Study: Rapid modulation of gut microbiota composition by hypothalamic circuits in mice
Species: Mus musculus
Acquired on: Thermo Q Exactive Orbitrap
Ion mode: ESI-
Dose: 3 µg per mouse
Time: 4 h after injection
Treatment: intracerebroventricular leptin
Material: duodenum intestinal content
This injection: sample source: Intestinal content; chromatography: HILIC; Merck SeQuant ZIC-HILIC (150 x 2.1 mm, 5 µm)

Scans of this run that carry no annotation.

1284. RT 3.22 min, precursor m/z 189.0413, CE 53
- +++, above 50% of base peak: 91.9916; 129.0209
- ++, 10-50%: 68.9980; 86.0013; 99.0097; 105.8625; 128.1564

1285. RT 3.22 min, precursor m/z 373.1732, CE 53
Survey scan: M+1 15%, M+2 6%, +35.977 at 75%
- +++, above 50% of base peak: 87.0570; 88.0411; 91.9888; 91.9946; 373.1729
- ++, 10-50%: 67.9058; 71.0643; 129.0687; 172.1109; 346.2033

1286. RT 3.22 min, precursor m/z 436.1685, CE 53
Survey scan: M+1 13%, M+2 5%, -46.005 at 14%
- +++, above 50% of base peak: 61.9884
- ++, 10-50%: 62.9789; 87.0572; 88.0411; 91.9878; 91.9932; 116.1484; 129.0685; 195.0470; 373.1737

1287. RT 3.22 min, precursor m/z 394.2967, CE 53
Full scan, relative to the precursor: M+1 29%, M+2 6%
- +++, above 50% of base peak: 67.9451; 79.0696; 89.8831; 91.9904; 107.1346

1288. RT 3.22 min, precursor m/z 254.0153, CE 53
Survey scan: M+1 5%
- +++, above 50% of base peak: 61.9883
- ++, 10-50%: 91.9928
- +, below 10%: 54.8892; 73.7895; 101.3649; 106.2053; 149.7284; 165.6250

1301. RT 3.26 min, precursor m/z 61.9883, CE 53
- +++, above 50% of base peak: 61.9883

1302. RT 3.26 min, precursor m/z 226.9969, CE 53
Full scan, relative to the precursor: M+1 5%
- +++, above 50% of base peak: 71.0141; 112.9898
- ++, 10-50%: 82.0217; 87.0095; 99.0095; 112.9325; 148.0828; 166.9431; 180.9252; 222.0526

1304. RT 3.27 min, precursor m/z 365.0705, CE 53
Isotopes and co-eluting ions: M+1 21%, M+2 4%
- +++, above 50% of base peak: 79.9577; 241.1243; 365.0707
- ++, 10-50%: 106.0436; 121.0310; 147.0463; 149.0622; 160.0542; 267.1028; 285.1133

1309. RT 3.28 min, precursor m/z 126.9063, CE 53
- +++, above 50% of base peak: 82.9465; 126.9065
- +, below 10%: 91.9879; 91.9938

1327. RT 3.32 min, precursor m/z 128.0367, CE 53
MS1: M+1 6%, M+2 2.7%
- +++, above 50% of base peak: 128.0369
- +, below 10%: 56.0553; 57.9755; 91.9906; 123.0638

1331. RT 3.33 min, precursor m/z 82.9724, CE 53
- +++, above 50% of base peak: 52.4198; 69.4596

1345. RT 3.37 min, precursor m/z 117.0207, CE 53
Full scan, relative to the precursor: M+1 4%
- +++, above 50% of base peak: 73.0297
- ++, 10-50%: 117.0210
- +, below 10%: 99.0097

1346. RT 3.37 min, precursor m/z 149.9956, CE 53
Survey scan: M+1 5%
- +++, above 50% of base peak: 106.0058; 149.9962
- ++, 10-50%: 91.9915; 112.0040

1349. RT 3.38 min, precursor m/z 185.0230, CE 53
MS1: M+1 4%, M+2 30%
- +++, above 50% of base peak: 68.9961; 91.9905
- ++, 10-50%: 71.9482; 89.0170

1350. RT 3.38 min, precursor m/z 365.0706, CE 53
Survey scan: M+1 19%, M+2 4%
- +++, above 50% of base peak: 79.9577; 242.1277
- ++, 10-50%: 91.9926; 106.0436; 121.0307; 122.0345; 195.0407; 268.1063; 286.1173
- +, below 10%: 160.1306

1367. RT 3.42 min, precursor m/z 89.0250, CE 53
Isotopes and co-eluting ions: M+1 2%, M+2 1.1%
- +++, above 50% of base peak: 89.0252
- +, below 10%: 71.0143; 87.0094

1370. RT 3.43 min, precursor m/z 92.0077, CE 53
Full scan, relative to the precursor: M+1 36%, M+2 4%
- +++, above 50% of base peak: 85.3387

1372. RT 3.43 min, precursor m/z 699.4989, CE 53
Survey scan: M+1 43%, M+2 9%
- +++, above 50% of base peak: 78.9594
- +, below 10%: 79.9578; 152.9969; 283.2652; 699.5005

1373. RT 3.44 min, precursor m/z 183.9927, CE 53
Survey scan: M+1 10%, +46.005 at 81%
- +++, above 50% of base peak: 68.9958
- ++, 10-50%: 69.9993; 113.9904
- +, below 10%: 89.0658; 91.9898; 112.9871

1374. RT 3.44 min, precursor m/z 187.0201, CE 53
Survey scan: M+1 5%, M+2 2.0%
- +++, above 50% of base peak: 55.9666; 63.8313; 75.5837; 85.4061; 87.2495; 109.0994; 118.7323; 124.0994; 124.6010; 149.3054

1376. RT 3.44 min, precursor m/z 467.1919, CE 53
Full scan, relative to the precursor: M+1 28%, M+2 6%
- +++, above 50% of base peak: 91.9937; 467.1899
- ++, 10-50%: 59.0138; 71.0142; 91.9878; 107.0513; 122.0388; 135.0467; 200.7947; 247.1712

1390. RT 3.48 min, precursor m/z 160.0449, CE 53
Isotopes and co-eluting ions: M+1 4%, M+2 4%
- +++, above 50% of base peak: 85.2911; 91.9935; 93.9404; 103.1982; 103.6403; 126.0585; 136.2317

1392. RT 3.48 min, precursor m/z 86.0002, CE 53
- +++, above 50% of base peak: 86.0002
- +, below 10%: 60.7909

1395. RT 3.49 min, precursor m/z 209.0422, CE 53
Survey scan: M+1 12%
- +++, above 50% of base peak: 61.9883
- +, below 10%: 74.0250; 91.9934

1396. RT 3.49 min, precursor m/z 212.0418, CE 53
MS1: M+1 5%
- +++, above 50% of base peak: 61.9884
- +, below 10%: 91.9936; 125.0600; 167.1710

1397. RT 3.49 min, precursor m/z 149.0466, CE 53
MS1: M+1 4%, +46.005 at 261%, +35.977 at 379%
- +++, above 50% of base peak: 59.0140
- ++, 10-50%: 59.0113; 66.0342; 74.9851; 79.9623; 91.9922; 120.9105

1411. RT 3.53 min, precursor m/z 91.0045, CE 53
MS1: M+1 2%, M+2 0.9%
- +++, above 50% of base peak: 69.5702; 75.7071; 85.6969

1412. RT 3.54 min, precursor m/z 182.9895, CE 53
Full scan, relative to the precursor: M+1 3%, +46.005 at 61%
- +++, above 50% of base peak: 68.9958
- ++, 10-50%: 112.9871

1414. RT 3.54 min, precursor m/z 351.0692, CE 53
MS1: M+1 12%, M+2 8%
- +++, above 50% of base peak: 91.9904; 128.0369; 270.8302; 351.0686
- ++, 10-50%: 84.0460; 92.9840; 148.1671; 168.8730; 198.8978; 349.1723

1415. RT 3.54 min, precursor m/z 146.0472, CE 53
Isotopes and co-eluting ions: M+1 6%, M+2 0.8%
- +++, above 50% of base peak: 74.0250; 75.0286; 91.9888
- ++, 10-50%: 61.9883; 85.0495; 91.9938

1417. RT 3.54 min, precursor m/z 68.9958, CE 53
- +++, above 50% of base peak: 51.4252; 58.9566; 59.9569

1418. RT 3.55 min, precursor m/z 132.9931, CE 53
- +++, above 50% of base peak: 68.9958
- ++, 10-50%: 91.9917
- +, below 10%: 112.9872

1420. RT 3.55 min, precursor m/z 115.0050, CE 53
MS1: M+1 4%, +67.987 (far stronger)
- +++, above 50% of base peak: 53.9879; 60.3078; 65.1083; 66.0579; 71.0141; 105.7266

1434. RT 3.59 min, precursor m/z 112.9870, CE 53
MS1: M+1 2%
- +++, above 50% of base peak: 68.9959
- +, below 10%: 112.9872

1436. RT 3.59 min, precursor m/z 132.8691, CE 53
- +++, above 50% of base peak: 68.9958; 132.8694
- +, below 10%: 86.9043

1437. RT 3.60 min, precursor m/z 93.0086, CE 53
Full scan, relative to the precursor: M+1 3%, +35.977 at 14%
- +++, above 50% of base peak: 65.0145; 93.0103
- ++, 10-50%: 55.5555; 56.6380; 67.4116; 84.3866

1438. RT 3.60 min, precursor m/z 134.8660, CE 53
- +++, above 50% of base peak: 91.9892; 134.8669
- ++, 10-50%: 65.0146; 89.0251; 92.0264; 99.9555
- +, below 10%: 54.9513

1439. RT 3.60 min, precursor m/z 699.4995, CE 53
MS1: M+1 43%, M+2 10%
- +++, above 50% of base peak: 78.9594
- +, below 10%: 74.2127; 102.7105; 113.2240; 141.7001; 166.5751; 217.5432; 260.6621; 270.2407; 283.2641

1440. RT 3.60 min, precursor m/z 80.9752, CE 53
- +++, above 50% of base peak: 59.9165; 61.7816

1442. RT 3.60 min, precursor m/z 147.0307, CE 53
- +++, above 50% of base peak: 74.0251; 85.0302; 91.9912; 93.9189; 110.9588
- ++, 10-50%: 57.0864; 66.0725; 67.0680; 85.8638; 86.9444

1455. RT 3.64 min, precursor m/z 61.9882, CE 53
- +++, above 50% of base peak: 61.9883

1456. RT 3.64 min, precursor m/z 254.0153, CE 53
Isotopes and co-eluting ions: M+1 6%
- +++, above 50% of base peak: 61.9883
- ++, 10-50%: 91.9920
- +, below 10%: 65.0449; 94.9285; 153.8949

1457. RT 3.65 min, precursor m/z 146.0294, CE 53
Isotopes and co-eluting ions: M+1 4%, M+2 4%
- +++, above 50% of base peak: 57.0346; 59.0138; 85.0302; 118.0308; 137.9673
- ++, 10-50%: 65.9795; 88.0627

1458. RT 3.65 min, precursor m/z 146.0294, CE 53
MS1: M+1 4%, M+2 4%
- +++, above 50% of base peak: 91.9926
- ++, 10-50%: 66.7439; 67.9592; 71.2927; 88.5466; 110.1733; 137.9772

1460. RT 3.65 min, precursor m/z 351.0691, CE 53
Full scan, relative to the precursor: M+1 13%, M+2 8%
- +++, above 50% of base peak: 91.9903; 114.3644; 127.8531; 341.4375
- ++, 10-50%: 54.3813; 60.3160; 85.6830

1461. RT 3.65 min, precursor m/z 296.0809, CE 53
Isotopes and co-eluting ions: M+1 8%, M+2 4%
- +++, above 50% of base peak: 91.9943; 114.3231; 163.6116; 276.4957
- ++, 10-50%: 110.1043; 118.4796; 164.3703

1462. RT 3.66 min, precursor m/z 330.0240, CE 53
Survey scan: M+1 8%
- +++, above 50% of base peak: 68.9959
- ++, 10-50%: 91.9908; 112.9872; 146.0296; 225.0870; 281.9573; 286.1203; 326.9784

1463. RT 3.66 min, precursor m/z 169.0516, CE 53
- +++, above 50% of base peak: 68.9855; 91.9911; 101.5162; 101.6774; 136.3708
- ++, 10-50%: 80.9042

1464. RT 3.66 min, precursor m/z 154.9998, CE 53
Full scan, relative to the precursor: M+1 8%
- +++, above 50% of base peak: 75.0795; 78.9869; 91.9890; 113.0771

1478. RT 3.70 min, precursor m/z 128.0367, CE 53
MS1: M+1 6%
- +++, above 50% of base peak: 128.0371
- ++, 10-50%: 50.2266; 81.5931; 91.9893; 100.7373; 104.2413; 117.6460

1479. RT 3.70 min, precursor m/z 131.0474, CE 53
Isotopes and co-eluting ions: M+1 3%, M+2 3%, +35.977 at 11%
- +++, above 50% of base peak: 88.0411
- +, below 10%: 53.6693; 59.0804; 66.0985; 69.4025; 90.4936

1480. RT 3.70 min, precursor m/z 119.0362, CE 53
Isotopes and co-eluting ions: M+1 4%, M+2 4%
- +++, above 50% of base peak: 119.0368
- ++, 10-50%: 91.9896

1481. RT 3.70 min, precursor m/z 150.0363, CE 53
- +++, above 50% of base peak: 91.9913; 106.0061
- ++, 10-50%: 54.9996; 55.0846

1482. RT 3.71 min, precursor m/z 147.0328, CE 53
- +++, above 50% of base peak: 129.0209
- ++, 10-50%: 50.9980; 57.0346; 85.0302; 86.1151; 147.0326

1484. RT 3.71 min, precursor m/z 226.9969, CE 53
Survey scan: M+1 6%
- +++, above 50% of base peak: 91.9903
- ++, 10-50%: 54.0368; 55.9595; 58.0099; 160.0186

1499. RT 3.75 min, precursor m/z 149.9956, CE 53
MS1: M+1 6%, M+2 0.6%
- +++, above 50% of base peak: 91.9908; 106.0061; 149.9959
- ++, 10-50%: 84.8659; 98.0275

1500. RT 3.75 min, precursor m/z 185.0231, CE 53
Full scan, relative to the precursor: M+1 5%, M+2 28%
- +++, above 50% of base peak: 68.9959
- ++, 10-50%: 52.8372; 54.3424; 88.2126; 91.9918; 168.5305

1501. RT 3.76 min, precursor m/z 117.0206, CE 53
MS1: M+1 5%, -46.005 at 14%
- +++, above 50% of base peak: 73.0297
- ++, 10-50%: 99.0097; 117.0210
- +, below 10%: 96.0376

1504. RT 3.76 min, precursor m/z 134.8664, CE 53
- +++, above 50% of base peak: 134.8668
- ++, 10-50%: 65.0144; 89.0254; 92.0266
- +, below 10%: 71.0135; 73.9746; 106.8527; 122.0574; 131.0791

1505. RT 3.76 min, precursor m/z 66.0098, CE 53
- +++, above 50% of base peak: 66.0098
- +, below 10%: 53.3621; 54.4053

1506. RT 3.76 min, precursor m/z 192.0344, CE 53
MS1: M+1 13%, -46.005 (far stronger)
- +++, above 50% of base peak: 69.3104; 84.4025; 110.5575; 120.4057; 132.4635; 145.4845; 146.0294; 168.6967
- ++, 10-50%: 61.7259

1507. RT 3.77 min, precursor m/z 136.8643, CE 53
- +++, above 50% of base peak: 136.8638
- ++, 10-50%: 53.0537; 60.0810; 134.0366

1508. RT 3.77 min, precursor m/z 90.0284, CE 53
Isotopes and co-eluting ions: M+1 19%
- +++, above 50% of base peak: 90.0285
- ++, 10-50%: 56.6962; 57.5462; 63.7408; 77.4662; 78.2259; 81.0896

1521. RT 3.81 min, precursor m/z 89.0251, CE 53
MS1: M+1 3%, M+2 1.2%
- +++, above 50% of base peak: 89.0251
- +, below 10%: 58.5221; 63.1198; 71.0139; 87.0094

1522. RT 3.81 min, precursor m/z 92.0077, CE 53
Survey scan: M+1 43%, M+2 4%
- +++, above 50% of base peak: 50.8939; 52.3268; 53.0632; 56.7236; 72.2612; 84.1467

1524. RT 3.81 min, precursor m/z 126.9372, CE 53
- +++, above 50% of base peak: 82.9466; 91.9894
- ++, 10-50%: 56.9440

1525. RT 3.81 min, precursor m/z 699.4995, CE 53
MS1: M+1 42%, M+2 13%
- +++, above 50% of base peak: 78.9594
- ++, 10-50%: 283.2644; 699.5022
- +, below 10%: 152.9975

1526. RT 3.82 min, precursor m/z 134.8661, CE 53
- +++, above 50% of base peak: 134.8667
- ++, 10-50%: 65.0146; 89.0250; 91.9902; 92.0261
- +, below 10%: 53.8938; 109.0800

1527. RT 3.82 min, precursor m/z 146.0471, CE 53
- +++, above 50% of base peak: 91.9926
- ++, 10-50%: 58.9961; 74.0251; 124.0201

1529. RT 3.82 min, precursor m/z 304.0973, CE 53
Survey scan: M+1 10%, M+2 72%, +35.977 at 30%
- +++, above 50% of base peak: 109.0401; 150.0165; 266.1733; 285.8170; 301.1958; 301.9263

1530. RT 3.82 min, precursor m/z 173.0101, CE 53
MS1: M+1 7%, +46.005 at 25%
- +++, above 50% of base peak: 57.1057; 65.7234; 85.1938; 91.9907; 92.7234; 97.6638; 165.1108

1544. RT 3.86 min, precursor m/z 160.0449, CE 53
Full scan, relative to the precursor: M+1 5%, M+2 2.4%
- +++, above 50% of base peak: 91.9904
- ++, 10-50%: 64.8808; 65.1943; 76.3531; 85.6794; 89.7313; 92.2565; 95.3669

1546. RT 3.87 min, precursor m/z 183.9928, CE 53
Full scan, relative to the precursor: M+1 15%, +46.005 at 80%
- +++, above 50% of base peak: 68.9959
- ++, 10-50%: 69.9992; 113.9905
- +, below 10%: 65.9739

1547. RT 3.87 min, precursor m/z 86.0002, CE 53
- +++, above 50% of base peak: 86.0002
- +, below 10%: 51.2892; 54.4224; 59.9268; 79.3725

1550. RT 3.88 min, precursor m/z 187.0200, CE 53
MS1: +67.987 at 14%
- +++, above 50% of base peak: 91.9923
- ++, 10-50%: 52.0733; 56.5660; 69.9704; 80.1903; 86.6904; 107.6759; 110.3389; 182.4072

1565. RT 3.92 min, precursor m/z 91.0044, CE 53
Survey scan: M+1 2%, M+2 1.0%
- +++, above 50% of base peak: 50.7704; 64.2154; 79.3767

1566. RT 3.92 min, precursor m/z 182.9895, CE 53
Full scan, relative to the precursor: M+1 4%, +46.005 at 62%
- +++, above 50% of base peak: 68.9959
- ++, 10-50%: 112.9871

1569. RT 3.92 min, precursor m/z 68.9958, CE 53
- +++, above 50% of base peak: 51.1906; 51.3296; 54.9121

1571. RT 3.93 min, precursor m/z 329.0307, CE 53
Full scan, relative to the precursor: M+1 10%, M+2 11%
- +++, above 50% of base peak: 79.9578
- ++, 10-50%: 124.0086
- +, below 10%: 56.0178; 80.9656; 158.0787; 194.8930; 282.2326; 329.0315

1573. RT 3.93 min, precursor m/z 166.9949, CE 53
- +++, above 50% of base peak: 68.9959
- ++, 10-50%: 62.5203; 64.3880; 163.3066

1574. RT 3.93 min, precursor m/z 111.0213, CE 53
- +++, above 50% of base peak: 50.4636; 53.5219; 56.5035; 60.4638; 84.7378; 91.8868

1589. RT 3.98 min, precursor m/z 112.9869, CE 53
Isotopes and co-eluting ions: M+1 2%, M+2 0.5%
- +++, above 50% of base peak: 68.9958
- +, below 10%: 112.9871

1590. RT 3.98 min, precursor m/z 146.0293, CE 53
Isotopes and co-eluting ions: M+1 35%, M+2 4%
- +++, above 50% of base peak: 61.5922; 70.7085; 71.6371; 80.7053; 146.0287

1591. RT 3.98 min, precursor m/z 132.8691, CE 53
- +++, above 50% of base peak: 68.9959; 132.8693
- ++, 10-50%: 108.9796; 112.9873

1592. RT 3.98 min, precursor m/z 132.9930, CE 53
- +++, above 50% of base peak: 68.9958
- ++, 10-50%: 61.8855; 92.0061; 94.0996; 112.9873

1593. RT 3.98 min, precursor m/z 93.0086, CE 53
- +++, above 50% of base peak: 65.0146; 93.0102
- ++, 10-50%: 65.9984

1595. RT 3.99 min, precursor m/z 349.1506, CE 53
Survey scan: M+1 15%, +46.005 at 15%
- +++, above 50% of base peak: 75.0089; 91.9924; 127.1410; 184.8646; 295.8613

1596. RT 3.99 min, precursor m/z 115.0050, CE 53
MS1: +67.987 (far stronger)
- +++, above 50% of base peak: 51.3293; 53.8070; 65.6598; 72.6647; 77.4107; 77.4921; 83.5909; 91.9908; 93.4890

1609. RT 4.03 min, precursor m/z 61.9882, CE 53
- +++, above 50% of base peak: 61.9883

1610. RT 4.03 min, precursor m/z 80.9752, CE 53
- +++, above 50% of base peak: 53.3818; 55.3653

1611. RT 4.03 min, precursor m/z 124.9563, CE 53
- +++, above 50% of base peak: 96.9611
- ++, 10-50%: 79.9578; 91.9926
- +, below 10%: 88.0989

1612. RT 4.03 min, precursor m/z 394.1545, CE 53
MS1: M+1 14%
- +++, above 50% of base peak: 79.9578; 124.0090
- ++, 10-50%: 91.9882; 91.9940; 152.1496; 182.8385; 231.2462; 268.7537; 365.0644

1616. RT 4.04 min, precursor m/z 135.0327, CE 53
- +++, above 50% of base peak: 89.0252; 91.9899; 91.9952; 92.0263

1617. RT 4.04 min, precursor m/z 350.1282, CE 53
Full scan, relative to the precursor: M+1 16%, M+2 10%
- +++, above 50% of base peak: 79.9578
- ++, 10-50%: 61.9643; 73.9131; 103.9598; 124.0085; 161.9263; 298.9428

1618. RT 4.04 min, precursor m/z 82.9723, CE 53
- +++, above 50% of base peak: 50.5842; 76.9782

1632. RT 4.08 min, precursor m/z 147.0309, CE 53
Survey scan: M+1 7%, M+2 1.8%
- +++, above 50% of base peak: 129.0212
- ++, 10-50%: 57.0345; 85.0303; 101.0254; 103.0414; 147.0316

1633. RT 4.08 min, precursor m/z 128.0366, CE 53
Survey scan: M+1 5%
- +++, above 50% of base peak: 128.0364
- ++, 10-50%: 54.4191; 78.6159; 91.9890; 91.9939

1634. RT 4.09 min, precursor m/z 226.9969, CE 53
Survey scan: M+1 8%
- +++, above 50% of base peak: 50.6827; 52.7050; 56.8925; 105.3219

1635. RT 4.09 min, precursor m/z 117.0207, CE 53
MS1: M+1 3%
- +++, above 50% of base peak: 78.0099; 91.9915; 105.2397

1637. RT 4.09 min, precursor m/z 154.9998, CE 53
- +++, above 50% of base peak: 54.5941; 60.8064; 98.3137; 110.1039; 132.6813

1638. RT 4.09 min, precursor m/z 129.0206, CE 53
- +++, above 50% of base peak: 84.9437
- ++, 10-50%: 51.2448; 57.3086; 57.3607; 75.8294; 103.2747; 114.8055; 125.3339

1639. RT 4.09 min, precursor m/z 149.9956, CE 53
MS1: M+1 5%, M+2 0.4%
- +++, above 50% of base peak: 91.9922
- ++, 10-50%: 67.5226; 70.5110; 80.6886; 100.9588; 133.1882

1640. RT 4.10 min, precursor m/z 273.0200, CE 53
- +++, above 50% of base peak: 68.9958; 91.9885; 91.9935; 182.2132; 256.2791
- ++, 10-50%: 91.1154; 114.0103; 241.1547

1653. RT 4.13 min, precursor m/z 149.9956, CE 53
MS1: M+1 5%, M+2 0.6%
- +++, above 50% of base peak: 106.0059; 149.9957
- ++, 10-50%: 57.1873; 58.4153; 75.5253; 107.9715

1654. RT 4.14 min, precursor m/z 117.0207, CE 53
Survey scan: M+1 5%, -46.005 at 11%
- +++, above 50% of base peak: 73.0296
- ++, 10-50%: 117.0209
- +, below 10%: 82.0837; 91.9921; 96.9881; 99.0098

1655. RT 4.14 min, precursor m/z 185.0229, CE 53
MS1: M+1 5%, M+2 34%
- +++, above 50% of base peak: 68.9959
- ++, 10-50%: 59.0174; 59.0499; 76.0790

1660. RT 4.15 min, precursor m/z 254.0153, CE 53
- +++, above 50% of base peak: 61.9883
- ++, 10-50%: 77.9713; 91.9928; 195.1952

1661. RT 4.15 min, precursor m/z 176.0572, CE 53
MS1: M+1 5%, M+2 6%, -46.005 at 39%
- +++, above 50% of base peak: 91.9909
- ++, 10-50%: 52.1219; 53.4433; 72.0791; 95.2505; 113.1606; 121.5083; 129.6244; 138.6760; 153.6470

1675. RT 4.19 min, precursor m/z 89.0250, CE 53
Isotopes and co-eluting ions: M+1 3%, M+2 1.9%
- +++, above 50% of base peak: 89.0252
- +, below 10%: 69.4173; 71.0140

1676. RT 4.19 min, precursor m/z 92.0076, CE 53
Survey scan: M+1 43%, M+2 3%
- +++, above 50% of base peak: 58.0308; 65.8943; 75.0071

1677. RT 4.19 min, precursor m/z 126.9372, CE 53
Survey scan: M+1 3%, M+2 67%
- +++, above 50% of base peak: 82.9465
- +, below 10%: 59.9809; 75.0504

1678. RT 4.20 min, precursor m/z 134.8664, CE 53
- +++, above 50% of base peak: 134.8668
- ++, 10-50%: 65.0146; 89.0251; 91.9896; 92.0261
- +, below 10%: 91.9710; 91.9948

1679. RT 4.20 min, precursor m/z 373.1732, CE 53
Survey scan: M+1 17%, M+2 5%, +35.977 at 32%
- +++, above 50% of base peak: 87.0570; 129.1047; 373.1731
- ++, 10-50%: 124.1684

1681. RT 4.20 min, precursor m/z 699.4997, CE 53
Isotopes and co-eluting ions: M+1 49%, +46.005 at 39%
- +++, above 50% of base peak: 78.9594
- ++, 10-50%: 283.2666
- +, below 10%: 91.9869; 91.9932; 391.2057; 454.7076; 699.5032

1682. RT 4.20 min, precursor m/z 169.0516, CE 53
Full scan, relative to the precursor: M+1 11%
- +++, above 50% of base peak: 91.9914
- ++, 10-50%: 56.0456; 58.9556; 68.0991; 128.9594

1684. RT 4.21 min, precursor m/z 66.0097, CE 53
- +++, above 50% of base peak: 66.0099
- +, below 10%: 54.7391; 58.6296

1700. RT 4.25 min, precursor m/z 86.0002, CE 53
- +++, above 50% of base peak: 86.0001
- +, below 10%: 73.1552; 82.7167

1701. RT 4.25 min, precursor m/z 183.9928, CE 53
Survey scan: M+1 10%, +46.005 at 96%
- +++, above 50% of base peak: 68.9959
- ++, 10-50%: 69.9993; 91.9928; 113.9904
- +, below 10%: 58.0599; 112.9870; 113.1488
